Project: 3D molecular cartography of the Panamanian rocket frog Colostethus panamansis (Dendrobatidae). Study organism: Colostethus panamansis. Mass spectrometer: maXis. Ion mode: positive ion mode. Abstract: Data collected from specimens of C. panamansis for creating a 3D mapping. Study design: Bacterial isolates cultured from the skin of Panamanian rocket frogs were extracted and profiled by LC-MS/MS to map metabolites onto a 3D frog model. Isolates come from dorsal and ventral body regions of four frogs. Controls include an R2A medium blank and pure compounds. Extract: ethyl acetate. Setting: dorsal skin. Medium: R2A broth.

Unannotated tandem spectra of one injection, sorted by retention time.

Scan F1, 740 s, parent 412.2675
m_z: [376.317, 377.323]
ab: [999, 171]

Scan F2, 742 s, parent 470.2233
m_z: [139.955, 185.119, 185.191, 205.121, 207.097, 255.234, 279.110, 376.315, 377.316, 412.287]
ab: [69, 59, 59, 62, 62, 66, 71, 999, 98, 65]

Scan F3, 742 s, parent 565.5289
m_z: [137.061, 193.081, 281.289, 282.277, 283.278, 293.166, 299.308, 310.307, 311.312, 327.336]
ab: [120, 90, 338, 999, 114, 73, 354, 872, 187, 121]

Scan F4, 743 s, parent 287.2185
m_z: [107.086, 109.099, 121.066, 122.105, 123.079, 161.129, 163.112, 165.125, 168.100, 225.160]
ab: [299, 702, 317, 304, 999, 333, 312, 500, 556, 435]

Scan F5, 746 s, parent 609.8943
m_z: [175.136, 195.101, 233.176, 239.095, 299.055, 343.222, 355.068, 359.206, 389.241, 593.336]
ab: [376, 200, 434, 238, 241, 270, 999, 248, 335, 335]

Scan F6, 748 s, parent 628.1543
m_z: [223.063, 225.043, 285.009, 299.061, 303.019, 355.069, 356.071, 357.067, 359.026, 371.103]
ab: [607, 339, 485, 663, 170, 999, 320, 173, 342, 155]

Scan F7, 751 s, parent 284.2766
m_z: [141.070, 167.120, 168.101, 207.144, 210.140, 225.158, 228.230, 229.235, 238.110, 282.221]
ab: [163, 261, 262, 247, 176, 999, 355, 163, 218, 223]

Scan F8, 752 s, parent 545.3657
m_z: [149.088, 171.073, 183.073, 193.013, 194.119, 305.135, 308.979, 352.123, 430.293, 543.439]
ab: [565, 479, 506, 511, 484, 999, 547, 524, 461, 655]

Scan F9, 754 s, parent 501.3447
m_z: [99.047, 179.069, 251.128, 262.008, 265.105, 444.322, 457.378, 461.273, 499.240, 499.398]
ab: [806, 651, 552, 579, 822, 640, 596, 761, 999, 552]

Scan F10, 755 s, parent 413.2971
m_z: [100.078, 141.083, 173.097, 181.077, 200.955, 211.096, 255.147, 267.170, 377.301, 411.276]
ab: [682, 723, 599, 579, 634, 641, 572, 592, 999, 758]

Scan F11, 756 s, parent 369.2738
m_z: [121.099, 172.089, 179.061, 181.083, 186.051, 223.092, 235.134, 256.259, 279.184, 306.176]
ab: [803, 653, 770, 999, 745, 692, 836, 692, 711, 855]

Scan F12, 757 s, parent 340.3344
m_z: [144.136, 189.020, 238.143, 247.091, 249.134, 294.168, 322.118, 338.221, 338.281, 338.363]
ab: [531, 454, 492, 426, 444, 999, 426, 588, 731, 435]
